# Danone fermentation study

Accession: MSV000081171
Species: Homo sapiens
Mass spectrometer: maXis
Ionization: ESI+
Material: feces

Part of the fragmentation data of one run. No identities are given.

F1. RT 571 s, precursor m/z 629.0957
**tall (above 30% of base peak)** 629.0953
**medium (5-30%)** 117.0909 / 186.1245 / 325.2219 / 625.5026 / 626.5029 / 627.4960
**short (below 5%)** 99.0789 / 175.1341 / 200.1213 / 215.1479 / 305.8762 / 380.2492 / 409.2680 / 505.3328 / 621.4178 / 626.4186 / 627.4457

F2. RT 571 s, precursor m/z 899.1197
**tall (above 30% of base peak)** 87.0432 / 899.1229
**medium (5-30%)** 99.0791 / 117.0910 / 145.0880 / 203.1256 / 229.1398 / 233.1786 / 261.1716 / 337.1059 / 841.5859 / 841.9303 / 878.5961 / 879.1008 / 879.6017 / 895.1157 / 896.6477 / 897.1487

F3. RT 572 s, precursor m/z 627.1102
**tall (above 30% of base peak)** 625.5031
**medium (5-30%)** 81.0299 / 99.0808 / 117.0891 / 175.1282 / 186.1235 / 215.1453 / 233.1752 / 244.1656 / 247.8282 / 267.1734 / 305.8709 / 380.2472 / 447.2921 / 505.3411 / 563.3751 / 621.4241 / 627.1122

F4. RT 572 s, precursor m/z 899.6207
**tall (above 30% of base peak)** 87.0435 / 878.5922 / 879.0961 / 899.6235
**medium (5-30%)** 81.0292 / 101.0943 / 203.1270 / 229.1428 / 359.2012 / 841.9059 / 842.2443 / 879.5883 / 880.5944 / 895.6022 / 896.6539 / 897.1486 / 897.6167 / 897.6740

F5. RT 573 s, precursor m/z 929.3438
**tall (above 30% of base peak)** 929.3431
**medium (5-30%)** 99.0985 / 115.0956 / 117.1123 / 175.1645 / 233.2182 / 447.3772 / 505.4278 / 563.4909 / 621.5411 / 679.5925 / 737.6393 / 795.6989 / 853.7452 / 854.7485 / 911.8028 / 926.8674 / 927.3736

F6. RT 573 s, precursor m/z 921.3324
**tall (above 30% of base peak)** 87.0600 / 99.0980 / 101.1145 / 117.1122 / 175.1652 / 233.2180 / 244.2113 / 273.2420 / 563.4854 / 916.7923
**medium (5-30%)** 215.1814 / 273.7386 / 302.2641 / 621.5366 / 679.5884 / 737.6466 / 790.1455 / 917.3049

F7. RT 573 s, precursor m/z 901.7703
**tall (above 30% of base peak)** 901.7703
**medium (5-30%)** 87.0587 / 878.7628 / 879.2574 / 879.7628 / 899.2875 / 899.7986
**short (below 5%)** 99.0977 / 175.1660 / 200.1584 / 203.1653 / 233.2193 / 533.4357 / 587.6595 / 815.7234 / 842.0776 / 850.2401 / 899.8819

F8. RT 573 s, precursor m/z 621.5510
**tall (above 30% of base peak)** 81.0453 / 99.0964 / 117.1143 / 175.1658 / 215.1859 / 227.2430 / 247.8749 / 267.2278 / 273.2402 / 302.7651 / 389.3260 / 438.3661 / 447.3761 / 467.9058 / 505.4337 / 563.4717 / 619.4829 / 619.5601

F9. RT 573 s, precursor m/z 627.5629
**tall (above 30% of base peak)** 625.6181
**medium (5-30%)** 81.0458 / 117.1120 / 175.1674 / 186.1600 / 215.1872 / 233.2175 / 247.8789 / 248.2101 / 267.2304 / 273.2362 / 389.3239 / 438.3676 / 447.3764 / 448.3817 / 505.4292 / 563.4856 / 621.5350

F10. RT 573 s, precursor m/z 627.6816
**tall (above 30% of base peak)** 625.7376
**medium (5-30%)** 81.0597 / 99.1166 / 117.1345 / 175.1975 / 186.1949 / 215.2293 / 233.2600 / 244.2579 / 247.9247 / 248.2564 / 267.2818 / 273.2914 / 302.3230 / 389.3988 / 409.4250 / 447.4622 / 627.6836

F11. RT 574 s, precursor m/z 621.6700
**tall (above 30% of base peak)** 81.0610 / 117.1346 / 157.1817 / 175.1988 / 186.1960 / 227.2856 / 247.9240 / 273.2935 / 313.3198 / 389.4016 / 409.4209 / 438.4576 / 447.4673 / 467.4845 / 487.5143 / 505.5253 / 619.5985 / 619.6754

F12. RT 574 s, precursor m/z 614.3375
**tall (above 30% of base peak)** 87.0757 / 99.1168 / 108.1257 / 115.1139 / 117.1342 / 137.1566 / 166.1884 / 175.1970 / 195.8780 / 215.2319 / 233.2603 / 291.3274 / 563.5967 / 611.6227 / 611.7206 / 612.1199 / 612.6543 / 612.7156

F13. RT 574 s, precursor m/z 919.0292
**tall (above 30% of base peak)** 99.1173 / 101.1332 / 117.1349 / 175.1982 / 233.2638 / 244.2587 / 302.3213 / 563.5854 / 621.6500 / 679.7188
**medium (5-30%)** 115.1177 / 186.1930 / 273.2892 / 447.4649 / 737.7795 / 795.8479 / 853.9081 / 916.9724

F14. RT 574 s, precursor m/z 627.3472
**tall (above 30% of base peak)** 625.7392
**medium (5-30%)** 81.0595 / 117.1333 / 175.1963 / 186.1959 / 215.2277 / 233.2630 / 244.2601 / 267.2772 / 273.2890 / 305.9888 / 306.3251 / 317.2954 / 325.3415 / 389.3964 / 447.4702 / 563.5904 / 621.6591

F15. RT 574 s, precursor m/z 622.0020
**tall (above 30% of base peak)** 81.0603 / 99.1176 / 117.1343 / 175.1985 / 186.1945 / 215.2276 / 227.2868 / 247.9247 / 273.2893 / 302.3186 / 351.3573 / 389.3961 / 409.4236 / 438.4599 / 447.4635 / 467.4830 / 619.6080 / 619.6718

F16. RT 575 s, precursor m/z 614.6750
**tall (above 30% of base peak)** 87.0765 / 99.1173 / 108.1255 / 117.1344 / 157.1756 / 166.1908 / 175.1983 / 186.1960 / 195.8784 / 215.2286 / 233.2620
**medium (5-30%)** 101.1337 / 389.4113 / 447.4608 / 505.5322 / 611.6225 / 612.6451 / 613.1472

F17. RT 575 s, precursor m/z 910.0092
**tall (above 30% of base peak)** 87.0756 / 101.1334 / 115.1193 / 117.1341 / 157.1789 / 175.1987 / 233.2636 / 291.3269
**medium (5-30%)** 99.1181 / 108.1256 / 133.1380 / 159.1956 / 166.1929 / 233.7720 / 253.2847 / 262.2936 / 320.3564 / 483.5265

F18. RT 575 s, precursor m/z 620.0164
**tall (above 30% of base peak)** 99.1179 / 115.1167 / 117.1343 / 175.2008 / 186.1933 / 215.2256 / 233.2596 / 247.9236 / 248.2576 / 267.2785 / 273.2920 / 351.3580 / 409.4211 / 438.4520 / 447.4587 / 467.4903 / 496.5199 / 505.5286

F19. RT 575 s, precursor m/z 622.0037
**tall (above 30% of base peak)** 81.0606 / 99.1182 / 117.1349 / 157.1633 / 157.1814 / 175.1998 / 186.1939 / 215.2262 / 233.2622 / 247.9232 / 267.2798 / 273.2905 / 389.4034 / 409.4202 / 438.4555 / 447.4654 / 505.5275 / 619.5993

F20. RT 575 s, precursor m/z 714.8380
**tall (above 30% of base peak)** 414.4568
**medium (5-30%)** 87.0760 / 161.1916 / 201.2399 / 215.2628 / 243.2637 / 321.3784 / 339.3990 / 415.4574
**short (below 5%)** 133.1511 / 135.1678 / 177.1956 / 213.2490 / 241.2852 / 322.3796 / 416.4648 / 696.8139 / 711.8250

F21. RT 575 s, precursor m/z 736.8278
**tall (above 30% of base peak)** 736.8295
**medium (5-30%)** 689.7068 / 733.7757
**short (below 5%)** 101.1096 / 109.1072 / 173.1982 / 307.3290 / 340.3962 / 364.3817 / 397.0729 / 416.4705 / 419.4450 / 454.4441 / 454.4739 / 690.7044 / 732.7903 / 733.6603 / 734.2772

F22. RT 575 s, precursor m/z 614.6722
**tall (above 30% of base peak)** 81.0607 / 99.1169 / 108.1265 / 115.1162 / 117.1356 / 137.1572 / 157.1795 / 175.1983 / 186.1925 / 195.2216 / 215.2334 / 233.2629 / 389.3980 / 447.4617 / 611.6290 / 612.1199
**medium (5-30%)** 273.7951 / 291.3285

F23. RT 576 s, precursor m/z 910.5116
**tall (above 30% of base peak)** 99.1161 / 101.1333 / 115.1194 / 117.1340 / 175.1994 / 233.2636 / 262.2958 / 291.3253 / 320.3614
**medium (5-30%)** 87.0778 / 108.1255 / 157.1806 / 166.1885 / 204.2323 / 262.7991 / 349.3906 / 465.5181 / 863.8961

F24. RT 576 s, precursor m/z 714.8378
**tall (above 30% of base peak)** 414.4560
**medium (5-30%)** 87.0748 / 215.2596 / 339.3955 / 415.4583 / 711.8090 / 712.7583 / 714.8287
**short (below 5%)** 117.1333 / 135.1679 / 157.1810 / 187.2215 / 201.2396 / 229.2802 / 433.4730 / 696.8184 / 711.7484 / 712.8467

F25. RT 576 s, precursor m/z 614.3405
**tall (above 30% of base peak)** 87.0759 / 108.1269 / 117.1353 / 137.1561 / 166.1903 / 175.1999 / 195.2211 / 195.8769 / 215.2297 / 233.2634 / 389.4001 / 447.4630 / 612.1266
**medium (5-30%)** 99.1172 / 186.1926 / 196.2155 / 244.2592 / 563.5910

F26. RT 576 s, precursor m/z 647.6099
**tall (above 30% of base peak)** 337.2318 / 647.6052
**medium (5-30%)** 117.1343 / 118.1391 / 267.2856 / 333.3443 / 338.2357 / 359.3625 / 629.3352 / 645.7235 / 645.7886
**short (below 5%)** 227.2872 / 337.1774 / 365.3067 / 590.8574 / 604.6477 / 644.7099 / 644.7493

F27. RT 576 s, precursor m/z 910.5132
**tall (above 30% of base peak)** 87.0747 / 99.1169 / 117.1341 / 175.1977 / 233.2625 / 262.2938 / 291.3268
**medium (5-30%)** 101.1335 / 108.1274 / 137.1577 / 157.1828 / 159.1965 / 204.2324 / 224.2540 / 262.7964 / 309.3458 / 320.3594 / 349.3861

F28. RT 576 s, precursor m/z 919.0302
**tall (above 30% of base peak)** 87.0752 / 99.1161 / 115.1180 / 117.1345 / 157.1814 / 175.1987 / 186.1931 / 215.2264 / 233.2622 / 273.2912 / 302.3243 / 331.3562 / 505.5263 / 563.5925 / 621.6525 / 679.7145 / 737.7810 / 795.8484

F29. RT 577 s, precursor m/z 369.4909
**tall (above 30% of base peak)** 367.2812
**medium (5-30%)** 81.1015 / 95.1233 / 109.1426 / 123.1582 / 133.1526 / 135.1645 / 147.1708 / 161.1947 / 162.1968 / 163.2103 / 189.2283 / 203.2576 / 207.2187 / 215.2690 / 217.2755 / 229.2818 / 243.2986

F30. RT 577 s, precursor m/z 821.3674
**tall (above 30% of base peak)** 818.8698 / 821.3677
**medium (5-30%)** 99.1157 / 115.1187 / 117.1367 / 157.1804 / 175.1989 / 235.2474 / 764.4683 / 765.1526 / 765.4854 / 798.8642 / 817.2129 / 817.9042 / 817.9569 / 818.3862 / 819.1265 / 819.3828

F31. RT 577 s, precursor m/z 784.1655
**tall (above 30% of base peak)** 782.5176 / 784.1689
**medium (5-30%)** 87.0756 / 99.1147 / 117.1339 / 175.1977 / 200.1947 / 233.2592 / 267.2787 / 305.9823 / 780.5076 / 780.8470 / 781.5117 / 781.8434 / 781.9232 / 782.1710
**short (below 5%)** 295.9771 / 763.8093

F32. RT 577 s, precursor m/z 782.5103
**tall (above 30% of base peak)** 81.0611 / 87.0759 / 99.1169 / 101.1082 / 101.1325 / 115.1179 / 117.1349 / 175.1995 / 200.2012 / 215.2229 / 233.2602 / 291.3235 / 779.8200 / 780.1854 / 780.5126
**medium (5-30%)** 157.1782 / 325.3459 / 331.3457

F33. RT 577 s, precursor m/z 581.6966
**tall (above 30% of base peak)** 581.6976
**medium (5-30%)** 164.9810 / 281.3520 / 579.6252
**short (below 5%)** 83.1130 / 229.2272 / 229.2502 / 265.2462 / 275.2395 / 420.4356 / 437.5084 / 514.4702 / 534.5849 / 567.1577 / 578.6892 / 579.3859 / 579.6892 / 579.7665

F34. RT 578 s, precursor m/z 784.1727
**tall (above 30% of base peak)** 784.1737
**medium (5-30%)** 87.0757 / 117.1340 / 186.1942 / 233.2643 / 780.8668 / 781.4996 / 781.8378 / 782.1801 / 782.5234
**short (below 5%)** 81.0604 / 175.1976 / 229.2315 / 244.2576 / 255.2538 / 334.6793 / 776.8346 / 780.1815

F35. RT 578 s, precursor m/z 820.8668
**tall (above 30% of base peak)** 818.8907 / 820.8643
**medium (5-30%)** 81.0590 / 115.1168 / 117.1354 / 157.1825 / 166.1866 / 206.2181 / 233.2657 / 389.4319 / 764.4855 / 764.8090 / 797.8512 / 798.3550 / 798.8599 / 816.8856 / 817.3674 / 818.3917

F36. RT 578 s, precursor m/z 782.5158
**tall (above 30% of base peak)** 87.0760 / 117.1352 / 175.1991 / 782.5169
**medium (5-30%)** 81.0610 / 101.1316 / 145.1410 / 157.1813 / 200.1971 / 229.2281 / 233.2583 / 244.2592 / 700.2499 / 771.8213 / 779.8046 / 779.8463 / 780.1696 / 780.8661

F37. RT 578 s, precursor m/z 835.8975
**tall (above 30% of base peak)** 117.1351 / 835.8975
**medium (5-30%)** 87.0769 / 99.1177 / 101.1333 / 175.1983 / 344.6989 / 409.4265 / 447.4549 / 467.4844 / 496.5190 / 497.0156 / 525.5533 / 554.5771 / 583.6176 / 795.8431 / 833.4144 / 833.9131

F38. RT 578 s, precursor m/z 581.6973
**tall (above 30% of base peak)** 581.6946
**medium (5-30%)** 117.1355 / 142.9875 / 164.9810 / 578.8806 / 579.7735 / 579.8058
**short (below 5%)** 81.0976 / 121.1500 / 175.1987 / 195.1925 / 227.2592 / 233.2551 / 256.0972 / 338.4185 / 397.4675 / 529.4465 / 579.7065

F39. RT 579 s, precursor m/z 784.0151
**tall (above 30% of base peak)** 782.0265 / 784.0195
**medium (5-30%)** 87.0595 / 117.1105 / 175.1662 / 215.1825 / 233.2204 / 267.2332 / 780.7150 / 781.3510 / 781.6899 / 782.3713
**short (below 5%)** 81.0443 / 186.1590 / 200.1562 / 273.2378 / 445.3166 / 781.0502

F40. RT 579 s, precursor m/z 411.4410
**tall (above 30% of base peak)** 411.4393
**medium (5-30%)** 121.1239 / 149.1598 / 161.1249 / 186.2221
**short (below 5%)** 87.0563 / 97.1185 / 123.1070 / 135.1325 / 141.1012 / 149.1242 / 172.2076 / 175.1439 / 211.1933 / 273.0292 / 378.1953 / 394.4453 / 409.2557

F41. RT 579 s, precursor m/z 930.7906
**tall (above 30% of base peak)** 928.8226 / 930.7985
**medium (5-30%)** 99.0976 / 101.1145 / 175.1663 / 389.3247 / 447.3730 / 505.4241 / 563.4828 / 621.5332 / 679.5848 / 737.6407 / 738.6468 / 795.6951 / 796.6998 / 853.7550 / 908.2985 / 928.3234

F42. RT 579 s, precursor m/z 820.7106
**tall (above 30% of base peak)** 820.7136
**medium (5-30%)** 81.0453 / 117.1118 / 157.1561 / 235.2053 / 293.2524 / 337.1721 / 488.4133 / 651.6212 / 652.6324 / 764.3383 / 764.6630 / 797.6931 / 816.2172 / 817.2316 / 817.7915 / 818.2372 / 818.7345

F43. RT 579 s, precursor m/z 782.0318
**tall (above 30% of base peak)** 87.0594 / 117.1114 / 175.1659 / 779.6684 / 780.0349 / 782.0223
**medium (5-30%)** 81.0450 / 99.0970 / 157.1336 / 200.1635 / 215.1837 / 233.2159 / 273.2243 / 325.2820 / 487.4119

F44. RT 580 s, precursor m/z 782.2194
**tall (above 30% of base peak)** 87.0422 / 117.0910 / 233.1756 / 313.1941 / 779.5162 / 779.5620 / 782.2197
**medium (5-30%)** 81.0298 / 101.0965 / 115.0772 / 175.1300 / 186.1250 / 200.1223 / 229.1385 / 467.8116 / 779.8889 / 780.2327 / 780.5521

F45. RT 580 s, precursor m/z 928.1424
**tall (above 30% of base peak)** 87.0417 / 117.0906 / 737.5004 / 908.1279 / 928.1424
**medium (5-30%)** 101.0962 / 145.0841 / 175.1323 / 186.1240 / 621.4219 / 679.4619 / 738.5060 / 795.5410 / 853.5848 / 907.6130 / 908.6147 / 925.6656 / 926.1575

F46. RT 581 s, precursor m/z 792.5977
**tall (above 30% of base peak)** 792.5974
**medium (5-30%)** 81.0323 / 101.0712 / 117.0876 / 175.1349 / 788.5271 / 789.2052 / 789.5214 / 789.5577
**short (below 5%)** 169.1573 / 215.1391 / 228.0582 / 286.8568 / 291.2095 / 588.5569 / 623.4711 / 770.5391 / 789.4402

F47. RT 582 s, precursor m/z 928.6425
**tall (above 30% of base peak)** 87.0426 / 908.1209 / 928.6423
**medium (5-30%)** 99.0771 / 117.0887 / 175.1259 / 203.1281 / 233.1761 / 505.3352 / 563.3721 / 679.4658 / 737.5047 / 853.5949 / 907.6207 / 908.6185 / 925.6609 / 926.1714 / 926.6763

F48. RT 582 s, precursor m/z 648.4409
**tall (above 30% of base peak)** 337.1053 / 648.4410
**medium (5-30%)** 117.0885 / 338.1100 / 646.7882
**short (below 5%)** 81.0285 / 99.0799 / 175.1306 / 186.1233 / 215.1432 / 254.9587 / 313.1919 / 361.2369 / 447.3055 / 503.3263 / 645.4951 / 646.4462 / 646.9279

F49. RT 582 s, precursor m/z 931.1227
**tall (above 30% of base peak)** 931.1233
**medium (5-30%)** 87.0423 / 907.6238 / 928.1422 / 928.6427 / 929.1545
**short (below 5%)** 117.0913 / 175.1292 / 233.1749 / 447.2897 / 505.3372 / 621.4228 / 679.4647 / 737.5080 / 795.5400 / 908.1237 / 908.6235 / 909.1271

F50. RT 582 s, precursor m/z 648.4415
**tall (above 30% of base peak)** 337.1058 / 648.4437
**medium (5-30%)** 117.0895 / 338.1098 / 646.4042
**short (below 5%)** 81.0276 / 101.0953 / 157.1240 / 175.1316 / 186.1249 / 233.1759 / 247.8303 / 267.1797 / 302.2063 / 313.2016 / 389.2396 / 645.5076 / 646.4624

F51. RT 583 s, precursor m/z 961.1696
**tall (above 30% of base peak)** 961.1700
**medium (5-30%)** 117.0895 / 957.6795 / 958.1899 / 958.6941 / 959.1823 / 959.6550
**short (below 5%)** 115.0761 / 233.1745 / 447.2911 / 505.3317 / 563.3875 / 677.4405 / 679.4593 / 737.4990 / 795.5363 / 911.6322 / 957.1830

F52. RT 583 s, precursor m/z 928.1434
**tall (above 30% of base peak)** 87.0418 / 928.1437
**medium (5-30%)** 99.0797 / 117.0925 / 175.1308 / 203.1235 / 429.2873 / 505.3387 / 563.3769 / 707.4512 / 853.5950 / 907.6133 / 908.1142 / 908.6136 / 909.1366 / 924.1221 / 925.6670 / 926.1740

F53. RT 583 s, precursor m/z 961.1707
**tall (above 30% of base peak)** 961.1692
**medium (5-30%)** 958.1912 / 958.6981 / 959.1924 / 959.6589
**short (below 5%)** 81.0295 / 117.0894 / 233.1735 / 337.1035 / 505.3323 / 621.4113 / 679.4710 / 737.5031 / 738.5024 / 795.5392 / 853.5802 / 957.1749 / 957.6781

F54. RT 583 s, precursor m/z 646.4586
**tall (above 30% of base peak)** 117.0905 / 157.1035 / 175.1320 / 186.1250 / 244.1662 / 337.1039 / 409.2653
**medium (5-30%)** 81.0304 / 99.0762 / 215.1458 / 233.1786 / 247.8276 / 305.8740 / 389.2559 / 445.2849 / 467.3200 / 563.3818 / 608.4236

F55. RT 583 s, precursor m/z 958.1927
**tall (above 30% of base peak)** 958.1882
**medium (5-30%)** 117.0883 / 157.1208 / 175.1326 / 255.2321 / 447.2915 / 563.3788 / 564.3746 / 619.4012 / 621.4251 / 737.5024 / 795.5472 / 853.5859 / 873.6085 / 911.6189 / 954.6962 / 955.6712 / 955.7132

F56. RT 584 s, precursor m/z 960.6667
**tall (above 30% of base peak)** 960.6660
**medium (5-30%)** 958.1911 / 958.6927
**short (below 5%)** 99.0775 / 117.0894 / 157.1004 / 233.1699 / 447.2922 / 505.3342 / 563.3790 / 621.4182 / 679.4621 / 737.5034 / 793.5175 / 795.5493 / 796.5507 / 957.1719 / 957.6815

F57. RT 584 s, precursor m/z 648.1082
**tall (above 30% of base peak)** 337.1041 / 648.1077
**medium (5-30%)** 81.0302 / 117.0897 / 215.1455 / 338.1066 / 447.2921
**short (below 5%)** 175.1340 / 244.1683 / 247.8300 / 305.8732 / 313.1957 / 331.2215 / 389.2496 / 467.3043 / 608.4203 / 621.4189 / 646.4426

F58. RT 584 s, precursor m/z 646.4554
**tall (above 30% of base peak)** 117.0891 / 337.1035
**medium (5-30%)** 81.0299 / 99.0777 / 175.1329 / 186.1236 / 244.1650 / 248.1623 / 267.1765 / 305.8732 / 409.2634 / 438.2942 / 467.3069 / 505.3334 / 563.3773 / 608.4188 / 621.4184 / 646.4520

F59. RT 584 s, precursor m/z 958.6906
**tall (above 30% of base peak)** 958.6886
**medium (5-30%)** 117.0897 / 175.1307 / 389.2546 / 447.2948 / 505.3345 / 563.3731 / 621.4111 / 679.4548 / 737.4966 / 795.5463 / 853.5883 / 854.5785 / 911.6270 / 912.6161 / 955.6555 / 955.7264 / 957.1901

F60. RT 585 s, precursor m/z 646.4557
**tall (above 30% of base peak)** 81.0298 / 99.0798 / 117.0893 / 175.1350 / 186.1231 / 233.1755 / 244.1634 / 267.1737 / 273.1865 / 302.2091 / 305.8665 / 325.2163 / 337.1033 / 447.2888 / 467.3101 / 505.3326 / 563.3774 / 646.4582

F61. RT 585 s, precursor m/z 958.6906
**tall (above 30% of base peak)** 958.6888
**medium (5-30%)** 87.0436 / 99.0785 / 117.0890 / 175.1326 / 233.1758 / 273.1873 / 505.3344 / 563.3857 / 621.4227 / 679.4628 / 737.5025 / 795.5416 / 796.5431 / 853.5946 / 911.6292 / 955.7017 / 956.7119

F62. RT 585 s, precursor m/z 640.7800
**tall (above 30% of base peak)** 81.0298 / 101.0937 / 117.0891 / 175.1328 / 186.1253 / 215.1485 / 244.1625 / 247.8319 / 302.2115 / 325.2043 / 380.2441 / 389.2529 / 409.2693 / 438.2885 / 447.2929 / 637.1832 / 638.0987 / 638.4230

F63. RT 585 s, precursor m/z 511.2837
**tall (above 30% of base peak)** 142.9374
**medium (5-30%)** 160.9503 / 254.2490 / 271.2741 / 282.2843 / 508.5771 / 509.2551 / 509.3757 / 509.4296 / 509.5067 / 511.2783
**short (below 5%)** 157.1288 / 255.2495 / 272.8520 / 283.2776 / 509.2057 / 509.3547 / 509.5961

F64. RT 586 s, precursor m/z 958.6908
**tall (above 30% of base peak)** 958.6943
**medium (5-30%)** 99.0783 / 117.0895 / 429.2819 / 447.2882 / 505.3415 / 506.3350 / 563.3751 / 621.4191 / 622.4285 / 679.4590 / 737.5020 / 738.5257 / 795.5349 / 853.5865 / 911.6312 / 956.2166 / 957.1796

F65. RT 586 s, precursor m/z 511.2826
**tall (above 30% of base peak)** 142.9380
**medium (5-30%)** 254.2497 / 281.2976 / 282.2787 / 508.5532 / 509.5037 / 511.2799
**short (below 5%)** 160.9481 / 256.2617 / 271.2748 / 272.2811 / 283.2836 / 509.2524

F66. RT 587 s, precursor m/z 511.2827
**tall (above 30% of base peak)** 142.9377
**medium (5-30%)** 144.9328 / 254.2473 / 282.2811 / 299.3016 / 509.5083 / 511.2827
**short (below 5%)** 508.5473 / 509.2588

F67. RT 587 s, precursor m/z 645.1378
**tall (above 30% of base peak)** 99.0793 / 117.0909 / 175.1323 / 186.1227 / 215.1433 / 244.1649 / 247.8286 / 248.1617 / 267.1783 / 380.2486 / 389.2495 / 409.2678 / 438.2864 / 447.2925 / 467.3142 / 505.3305 / 563.3771 / 621.4178

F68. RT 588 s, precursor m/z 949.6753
**tall (above 30% of base peak)** 87.0431 / 99.0792 / 101.0940 / 115.0729 / 117.0896 / 157.1205 / 175.1320 / 186.1249 / 215.1479 / 233.1750 / 244.1668 / 273.1882 / 302.2053 / 331.2283 / 447.2981 / 505.3407 / 621.4197 / 679.4621

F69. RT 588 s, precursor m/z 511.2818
**tall (above 30% of base peak)** 142.9372
**medium (5-30%)** 254.2472 / 282.2806 / 509.5109 / 511.2830
**short (below 5%)** 142.9039 / 144.9325 / 160.9464 / 255.2502 / 281.2928 / 283.2822 / 508.5703 / 509.2496 / 509.3250

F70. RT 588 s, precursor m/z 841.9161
**tall (above 30% of base peak)** 841.9174
**medium (5-30%)** 117.0876 / 447.3013 / 496.3335 / 554.3653 / 563.3787 / 783.5448 / 783.8703 / 784.2008 / 784.5440 / 838.6128 / 839.9312 / 840.2643
**short (below 5%)** 157.1236 / 383.2546 / 621.4217 / 795.5504 / 838.2697

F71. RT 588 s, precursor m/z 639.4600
**tall (above 30% of base peak)** 81.0298 / 117.0895 / 175.1327 / 186.1210 / 233.1748 / 244.1668 / 247.8283 / 267.1756 / 273.1824 / 302.2085 / 389.2521 / 409.2661 / 438.2824 / 438.7871 / 447.2995 / 467.8061 / 505.3330 / 563.3782

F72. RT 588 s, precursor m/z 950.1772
**tall (above 30% of base peak)** 87.0430 / 99.0799 / 101.0940 / 115.0733 / 117.0897 / 175.1317 / 215.1427 / 233.1747 / 244.1660 / 273.1876 / 302.2078 / 331.2292 / 447.2926 / 505.3364 / 563.3763 / 679.4587 / 737.5058 / 853.5833

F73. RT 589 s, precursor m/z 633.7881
**tall (above 30% of base peak)** 81.0291 / 101.0950 / 108.0834 / 115.0734 / 117.0906 / 166.1264 / 175.1327 / 195.1456 / 215.1435 / 291.2123 / 389.2508 / 505.3289 / 563.3818 / 631.4022 / 631.4930
**medium (5-30%)** 87.0443 / 186.1244 / 319.1904

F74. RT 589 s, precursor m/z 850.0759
**tall (above 30% of base peak)** 847.0974 / 850.0783
**medium (5-30%)** 81.0274 / 87.0422 / 157.1210 / 264.8490 / 310.8481 / 511.2813 / 679.4489 / 679.5209 / 805.5197 / 845.5897 / 846.2530 / 846.5903 / 846.9070 / 847.2421 / 847.5898 / 848.1031
